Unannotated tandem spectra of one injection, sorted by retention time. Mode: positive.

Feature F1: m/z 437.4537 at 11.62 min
strong (>30%): 166.1536 181.1169 184.8848 203.1361 242.2820 250.2730 252.8794 256.1582 300.9725 303.0816 315.0640 326.2213 371.1649 434.2821 435.1868 435.2283 435.2822 435.3154

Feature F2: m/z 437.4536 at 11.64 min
strong (>30%): 61.0090 118.0597 129.9831 165.0891 207.1145 214.2574 221.1155 240.2665 263.1445 295.1961 328.3496 365.1085 371.1634 395.1330 399.1731 417.9883 435.9482 437.4490

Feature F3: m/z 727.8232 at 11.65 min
strong (>30%): 109.9733 226.9500 252.8764 279.0764 409.0757 456.8633 543.3123 654.4426 659.6392 662.4679 685.4359 686.4465 698.4908 698.5347 705.4717 725.3386 725.4050 725.5228

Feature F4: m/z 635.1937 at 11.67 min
strong (>30%): 158.9647 226.9519 362.9268 430.9134 633.4374
medium (5-30%): 294.9401 298.9309 363.9318 431.9147 498.9091 499.8490 499.9099 521.3097 523.3261 569.3206 617.4171 618.6241 619.6226

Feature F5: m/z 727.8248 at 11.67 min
strong (>30%): 200.9541 226.9499 320.8602 392.8829 430.9001 437.2419 452.3424 453.8967 458.2559 536.9880 594.8084 660.8113 685.4364 685.5150 686.4365 698.4699 702.2798 725.4218

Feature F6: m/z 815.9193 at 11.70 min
strong (>30%): 101.0631 109.0888 135.0773 152.1259 158.9649 193.0854 226.9513 260.0950 306.8954 323.1207 324.1322 362.9372 394.8776 400.2510 418.2463 430.9189 513.4273 759.5650

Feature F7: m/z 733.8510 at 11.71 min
strong (>30%): 158.9657 226.9541 233.0816 279.0894 280.0872 294.9413 362.9278 430.9144 561.3528 673.4648 674.4763 698.4893 730.3929 731.4193 731.5325
medium (5-30%): 161.0933 562.3396 730.5334

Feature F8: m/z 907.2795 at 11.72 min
strong (>30%): 226.9528 362.9281
medium (5-30%): 158.9676 363.9287 430.9203 494.5650 495.5696 498.8988 566.8891 605.9011 634.8774 702.8741 735.4964 770.8517 903.5607 904.5665 904.6279 905.5749

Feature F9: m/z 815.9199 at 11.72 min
strong (>30%): 226.9528 294.9344 362.9280 398.2495 430.9120 447.3098 482.3083 532.4442 583.8776 678.6136 811.8334
medium (5-30%): 175.1415 221.2350 385.2435 390.2345 507.2882 515.8948 813.4602

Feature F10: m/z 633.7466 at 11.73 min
strong (>30%): 158.9631 226.9520 362.9272 430.9155
medium (5-30%): 184.8918 216.9277 294.9431 325.2582 372.2039 431.9178 477.1968 498.8980 505.1864 539.8563 569.4094 588.5093 609.7468 631.4713

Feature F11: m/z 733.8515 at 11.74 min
strong (>30%): 158.9642 226.9534 233.0782 243.9356 279.0865 362.9250 430.9208 498.8990 561.3401 566.8983 617.3959 673.4656 674.4629 702.8700 730.5237 731.5204
medium (5-30%): 261.0737 564.3497

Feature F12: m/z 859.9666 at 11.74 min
strong (>30%): 226.9489 243.9445 252.8750 362.9311 430.9117 441.3002 515.8914
medium (5-30%): 158.9612 226.9828 272.1415 281.9330 301.7207 346.2867 439.1625 443.1239 498.9117 533.3621 543.3792

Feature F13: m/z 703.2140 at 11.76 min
strong (>30%): 158.9624 226.9526 362.9288 430.9159
medium (5-30%): 122.1041 266.9705 294.9369 298.9207 331.2951 356.9518 391.2560 401.9374 431.9240 498.9012 508.9059 566.8865 633.4263 701.3994

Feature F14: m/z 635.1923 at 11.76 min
strong (>30%): 158.9632 226.9504 362.9272 430.9134 633.4357
medium (5-30%): 90.9792 207.1380 237.2513 264.2662 294.9392 363.9357 410.1904 465.3016 498.9050 521.3132 569.3192 617.4318 632.1128

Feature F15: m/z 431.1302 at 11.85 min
strong (>30%): 226.9510
medium (5-30%): 158.9626 227.9594 294.9378 362.9247 429.2442 429.3152
weak (<5%): 90.9787 149.0246 182.0498 229.0842 248.9088 311.2963 320.8606 332.1229 415.2660 428.2808 428.3244

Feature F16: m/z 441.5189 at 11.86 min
strong (>30%): 127.1134 129.9881 324.1870 399.2551 438.2407 438.4991 439.3678 439.4969
medium (5-30%): 258.2864 275.1244 291.1990 294.1158 295.1881 301.0933 316.1596 371.1613 377.0217 438.2735

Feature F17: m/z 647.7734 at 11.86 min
strong (>30%): 211.0605 423.1989 535.3208 645.4828
medium (5-30%): 129.9872 135.0022 149.0598 169.1443 185.0877 226.9579 229.0790 264.2711 286.1466 372.9764 405.2043 481.2572 509.2214 536.3405

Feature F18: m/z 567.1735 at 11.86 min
strong (>30%): 158.9637 226.9506 294.9377 362.9272 430.9144
medium (5-30%): 310.3426 363.9297 380.3008 399.2830 431.9131 485.2053 511.5947 521.4561 525.4070 534.6454 564.6103 565.3409 565.5135

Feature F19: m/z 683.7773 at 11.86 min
strong (>30%): 157.0695 158.9640 165.0118 171.1165 202.0741 226.9506 242.9343 243.9431 430.8997 510.3908 597.3423 613.3210 614.3443 638.0941 641.5664 680.5947 681.3702 681.5522

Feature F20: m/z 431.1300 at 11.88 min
strong (>30%): 158.9628 226.9493
medium (5-30%): 90.9728 157.0816 161.9740 184.8924 221.9700 227.9551 294.9416 312.2964 328.2539 362.9194 374.2792 415.2661 428.3952 429.1779 429.2729 429.3159

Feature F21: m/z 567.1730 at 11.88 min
strong (>30%): 158.9644 226.9515 362.9239 430.9135 565.3320 565.3655
medium (5-30%): 127.1647 211.0775 227.9648 282.3116 294.9384 298.3509 339.2335 387.2646 543.4388 544.0233 565.2725 565.3560

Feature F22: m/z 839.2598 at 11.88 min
strong (>30%): 226.9501 702.8572
medium (5-30%): 158.9613 217.1030 228.9602 295.1635 362.9248 498.8942 566.8839 568.8821 634.8698 703.8504 704.6113 770.8560 771.4846 772.4974 835.5551 837.5765

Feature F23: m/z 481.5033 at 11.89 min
strong (>30%): 199.1009 226.2528 275.1039 369.8622 441.2949 442.2973
medium (5-30%): 226.9386 243.9394 270.3138 283.1642 289.1953 297.1184 410.8254 434.3309 441.8321 444.3139 478.2950 479.2515

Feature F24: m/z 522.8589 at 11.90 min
strong (>30%): 251.7764 252.8775 270.3096 270.3361 385.2283 388.8566 389.0488 451.2274 455.3167 493.2888 519.5586 520.2765 520.3298 520.5677
medium (5-30%): 200.1976 226.1156 265.9684 460.4447

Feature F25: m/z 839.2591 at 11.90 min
strong (>30%): 217.1058 226.9501 566.8904
medium (5-30%): 156.8426 158.9634 159.9751 218.1073 271.0737 294.9371 315.1061 362.9274 430.9138 567.8940 702.8604 770.8615 771.4819 775.5063 836.9374

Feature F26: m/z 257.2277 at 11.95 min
strong (>30%): 120.9870 175.0030 189.0851 195.1239 198.1508 203.8370 210.1195 212.1315 215.0653 255.1502 255.1901

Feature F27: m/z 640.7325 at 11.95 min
strong (>30%): 122.0989 129.9894 133.0789 142.0641 158.9614 189.0167 226.9534 241.2101 264.9960 272.1525 283.2650 327.1401 356.3409 437.1965 455.3303 515.2460 569.3139 625.4972

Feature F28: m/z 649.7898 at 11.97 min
strong (>30%): 647.4478
medium (5-30%): 122.1078 149.0593 158.9619 168.0800 195.0706 213.0733 214.0746 226.9500 275.1113 362.9238 423.1966 477.3119 498.9013 535.3260 537.3387 590.4473 609.4997

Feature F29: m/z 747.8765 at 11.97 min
strong (>30%): 205.0878 226.9545 251.0913 463.2272 636.3876 678.6044 679.6042 688.4788
medium (5-30%): 233.0811 269.0975 362.9244 403.2065 472.9288 681.6064 687.4871 744.5381 744.8374 745.5519

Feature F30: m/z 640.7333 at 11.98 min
strong (>30%): 203.1361 226.9511 283.2660 284.2711 307.6708 311.3011 312.2971 341.2198 343.2145 473.9865 503.0048 510.5559 511.5724 569.3136 570.3123 573.3376 580.4576 639.2054

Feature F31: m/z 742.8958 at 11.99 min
strong (>30%): 204.9578 226.9508 251.0929 269.1010 469.9264 575.3604 630.3949 633.4390 678.5951 687.4759
medium (5-30%): 158.9653 197.9741 264.9379 516.3669 520.1306 631.4094 635.3837 677.4766

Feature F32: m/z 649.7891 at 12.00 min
strong (>30%): 647.4494
medium (5-30%): 107.9717 129.9830 193.0527 200.9572 209.0400 213.0739 226.9500 362.9289 365.1842 379.9223 447.9019 477.3193 535.3230 589.4397 611.5067 638.4376 646.9143

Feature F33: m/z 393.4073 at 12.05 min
strong (>30%): 95.9798 121.0266 127.0778 158.9644 172.1726 195.1355 226.9489 255.9487 256.9672 271.1532 325.0876 329.2547 370.3080 391.1757 391.2543

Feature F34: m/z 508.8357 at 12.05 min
strong (>30%): 226.9488 441.3007 471.1090 507.3247
medium (5-30%): 156.9503 197.9709 232.9796 254.2741 256.3038 305.0355 366.1390 371.1664 421.2115 462.3906 490.8410 505.5281 506.3968 507.1991

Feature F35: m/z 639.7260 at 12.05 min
strong (>30%): 108.0724 121.1054 129.9830 158.9674 165.0863 226.9503 228.9583 283.2639 298.9815 304.1154 311.3013 382.4308 408.3110 421.0563 468.9678 518.4498 569.3185 637.4366

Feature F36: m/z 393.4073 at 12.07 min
strong (>30%): 107.9671 123.9664 158.9660 197.2118 201.2245 215.0458 226.9526 229.0369 257.0261 279.1895 289.1364 296.1781 307.1592 309.1010 366.3224 391.1506 391.2971
medium (5-30%): 391.1907

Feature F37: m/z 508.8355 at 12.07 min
strong (>30%): 438.2443 470.3483 507.3241
medium (5-30%): 149.1293 193.0791 243.1258 262.1000 263.1317 265.9599 270.3254 371.1625 392.8388 421.2171 423.1539 441.2941 453.2180 487.8201 493.5386

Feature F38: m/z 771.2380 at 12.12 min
strong (>30%): 226.9507 430.9094 498.8991 566.8909
medium (5-30%): 129.9868 158.9615 227.9534 265.9548 362.9305 421.1367 495.5876 634.8738 635.8785 663.4027 702.8633 703.4991 727.4869 769.4338

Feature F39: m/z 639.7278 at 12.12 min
strong (>30%): 147.0417 158.9643 165.0168 172.0729 200.9443 203.0622 216.9219 283.2654 432.9068 440.2897 469.9105 473.1332 487.3153 568.8774 570.3466 636.4816 637.3452 637.4005

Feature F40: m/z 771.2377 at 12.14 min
strong (>30%): 226.9501 498.8990
medium (5-30%): 158.9632 244.9816 251.0946 291.9662 294.9358 321.0524 362.9292 430.9099 499.9054 566.8832 567.8964 634.8602 704.6066 767.4572 767.6225 769.4715

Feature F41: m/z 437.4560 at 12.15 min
strong (>30%): 123.0944 149.0191 166.0866 167.0674 173.0736 184.8817 198.0973 232.9725 237.0563 244.1416 252.8853 302.9790 320.8559 369.1930 371.1583 396.4289 435.1959 435.7421

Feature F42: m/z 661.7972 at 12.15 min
strong (>30%): 225.0722 377.1933 437.2156 438.2128 489.3096 549.3394 659.5858
medium (5-30%): 174.0775 197.0849 210.1133 385.8996 419.2030 451.7509 456.8384 550.3425 551.3583 591.4893 658.6240

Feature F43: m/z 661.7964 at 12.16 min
strong (>30%): 179.0718 225.0746 419.2019 437.2133 549.3358 550.3464
medium (5-30%): 129.9869 158.9702 233.2277 325.0872 361.2293 377.2010 420.8177 489.3256 591.4828 601.4391 658.3662 658.4952

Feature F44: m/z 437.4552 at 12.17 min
strong (>30%): 130.1548 165.0115 188.9918 200.1053 232.8997 286.3134 298.9458 300.9753 314.3080 320.8636 321.8550 349.2032 371.1594 388.8560 391.8119 422.1247 435.2165 435.2827

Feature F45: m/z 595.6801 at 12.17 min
strong (>30%): 132.9868 158.9624 177.1172 179.9056 183.1006 226.9511 254.2865 266.2601 273.0192 362.9240 440.1513 493.5622 510.5547 538.5881 555.3206 576.5850 593.3609 593.4358

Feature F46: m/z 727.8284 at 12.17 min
strong (>30%): 158.9611 226.9521 524.8231 661.4617 662.4608 685.4319 687.4368
medium (5-30%): 122.0943 184.8979 225.0694 320.8649 380.2419 420.8773 586.2899 686.4349 687.4870 718.2869 725.4020

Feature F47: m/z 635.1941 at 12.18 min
strong (>30%): 158.9644 226.9501 362.9274 430.9135
medium (5-30%): 265.9641 270.2890 294.9377 296.9516 311.2915 431.9174 432.9068 498.9008 499.0065 534.8533 566.8904 569.3116 633.4094 633.4707

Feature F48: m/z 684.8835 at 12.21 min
strong (>30%): 135.0788 165.0505 174.0310 225.0757 226.9523 285.0096 359.0284 467.3233 615.3568 670.4277 682.7180
medium (5-30%): 197.0745 214.9899 265.9592 326.8943 333.9353 355.0645 567.8259

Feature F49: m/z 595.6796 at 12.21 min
strong (>30%): 158.9580 218.1197 226.9528 408.4676 525.2919 526.2924 548.2707 593.4840
medium (5-30%): 150.1244 227.0026 268.3027 296.9518 347.1591 507.8048 525.0115 554.0297 592.4988 593.6484

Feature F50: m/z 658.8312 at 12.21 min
strong (>30%): 161.0585 207.0654 225.0740 489.3194 549.3378 601.4464 656.4877
medium (5-30%): 179.0698 189.0553 226.0793 353.2456 377.1916 467.3330 490.3225 544.3635 546.3817 550.3419 602.4528

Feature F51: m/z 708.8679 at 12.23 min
strong (>30%): 495.2657 496.2705 551.3286 552.3305 663.4546
medium (5-30%): 179.0683 225.0781 226.9530 439.2031 440.2054 497.2684 553.3317 607.3907 608.4033 664.4534 665.4595 705.8136 706.1467

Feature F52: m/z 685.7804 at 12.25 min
strong (>30%): 683.4299
medium (5-30%): 179.0655 225.0776 226.9501 243.9414 362.9303 467.3376 498.9065 665.4580 684.2079

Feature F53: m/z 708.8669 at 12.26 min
strong (>30%): 495.2658 496.2681 551.3269 663.4529 664.4537
medium (5-30%): 226.9507 383.1387 439.2033 440.2054 497.2702 552.3346 607.3932 608.3912 665.4616
weak (<5%): 158.9633 225.0720 639.4081 707.1348

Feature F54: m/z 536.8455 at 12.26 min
strong (>30%): 127.0327 130.9940 226.9476 235.9523 256.2569 262.8661 265.9625 266.9623 284.2933 285.3029 285.8125 318.7970 343.9741 397.3017 469.9136 471.8188 492.5620 535.3192

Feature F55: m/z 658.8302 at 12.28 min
strong (>30%): 179.0663 225.0747 434.2509 439.1996 489.3158 495.2640 546.3712 601.4470
medium (5-30%): 161.0584 197.0767 207.0646 243.0844 353.2403 437.2192 547.3828 549.3355 591.5001 607.3885

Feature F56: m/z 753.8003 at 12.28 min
strong (>30%): 685.4310 686.4335
medium (5-30%): 94.0632 158.9626 226.9520 294.9452 302.1405 338.1482 344.9411 419.7494 568.4311 685.5831 687.4368 696.5198 711.3774 750.4072 751.5458
weak (<5%): 419.2528

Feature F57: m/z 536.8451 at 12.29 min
strong (>30%): 102.1109 110.8634 129.9818 254.2700 265.9601 274.8140 284.2947 297.0948 299.0596 326.9760 401.9288 469.9317 519.1378 533.3162 533.3636 534.3781 534.5693 535.3156

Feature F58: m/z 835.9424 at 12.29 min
strong (>30%): 173.0777 226.9491
medium (5-30%): 174.0799 174.1277 175.1226 430.9150 566.8909 634.8755 685.4344 702.8627 771.4617
weak (<5%): 109.0982 177.1386 179.1620 425.3275 770.8452 771.4960 772.4861

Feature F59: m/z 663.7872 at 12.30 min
strong (>30%): 439.2039 495.2672 607.3910 661.4641
medium (5-30%): 225.0753 226.9512 383.1425 384.1432 430.9076 440.2056 489.3170 490.3155 496.2691 497.2686 551.3257 601.4490 608.3973 609.3961

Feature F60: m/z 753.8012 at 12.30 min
strong (>30%): 685.4341 686.4379
medium (5-30%): 94.0639 95.0666 226.9526 320.1479 419.2512 524.3918 644.4146 683.4332 687.4382 710.3953
weak (<5%): 150.1252 584.3973 685.5640 696.5189 709.3629 750.5498

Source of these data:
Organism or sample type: Cyanobacteria
MS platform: maXis
Study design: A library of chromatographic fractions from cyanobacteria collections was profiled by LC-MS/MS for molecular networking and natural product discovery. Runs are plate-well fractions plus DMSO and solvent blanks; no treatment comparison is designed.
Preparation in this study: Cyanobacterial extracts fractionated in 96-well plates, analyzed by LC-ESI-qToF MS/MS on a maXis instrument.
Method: LC-ESI-qToF MS/MS, maXis
Dataset: Cyanobacteria
